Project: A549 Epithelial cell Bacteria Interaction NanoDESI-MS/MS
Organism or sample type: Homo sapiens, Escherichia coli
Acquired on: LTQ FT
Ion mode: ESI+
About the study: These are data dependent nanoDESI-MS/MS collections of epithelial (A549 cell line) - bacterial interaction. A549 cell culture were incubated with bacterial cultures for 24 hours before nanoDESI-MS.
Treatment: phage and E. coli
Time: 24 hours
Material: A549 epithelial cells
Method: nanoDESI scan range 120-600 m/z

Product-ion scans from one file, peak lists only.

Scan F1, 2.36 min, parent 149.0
strong (>30%): 80.7 92.8 106.8 120.9
medium (5-30%): 104.9 129.9 131.0 132.9
weak (<5%): 119.9 121.9

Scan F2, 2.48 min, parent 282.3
strong (>30%): 134.0 247.0 264.1 265.0 265.9 267.0
medium (5-30%): 210.1 211.1 224.9 244.8

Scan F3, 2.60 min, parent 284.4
strong (>30%): 87.8 101.8 115.9 248.2 266.1
medium (5-30%): 130.0 186.0 200.1 214.2 265.1

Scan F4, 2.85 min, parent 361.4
strong (>30%): 294.0 303.0 304.1 316.0 342.2 343.2 344.3 345.3 355.3 356.1

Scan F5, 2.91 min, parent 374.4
strong (>30%): 355.2 356.2 365.3 370.1
medium (5-30%): 265.9 288.2 316.8 357.2 358.2 368.3

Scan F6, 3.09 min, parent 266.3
strong (>30%): 247.0 248.0 249.1
medium (5-30%): 198.8 220.1 238.1 246.1 250.1 250.9 262.1

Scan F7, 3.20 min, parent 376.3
strong (>30%): 256.7 258.7 260.8 318.7 357.2 358.2
medium (5-30%): 260.0 316.9 318.0 359.2

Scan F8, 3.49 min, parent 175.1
strong (>30%): 59.8 115.9 156.9 157.9
medium (5-30%): 129.9
weak (<5%): 111.9 114.0 118.9 132.9 147.0

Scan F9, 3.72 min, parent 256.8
strong (>30%): 196.8 198.7
medium (5-30%): 80.8 87.9 101.9 116.0 158.0 199.9 220.0 238.0

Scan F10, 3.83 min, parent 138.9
strong (>30%): 80.7
medium (5-30%): 73.9 95.9 97.7 121.0
weak (<5%): 92.9 94.9 96.8 98.8 110.9

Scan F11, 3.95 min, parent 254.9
strong (>30%): 196.7 219.0 236.0 237.0
medium (5-30%): 80.8 87.9 101.9 116.0 163.1 195.0

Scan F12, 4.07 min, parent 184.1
strong (>30%): 85.8 166.9
medium (5-30%): 59.8 113.9 124.8 127.9 142.8 148.9 166.0
weak (<5%): 165.0
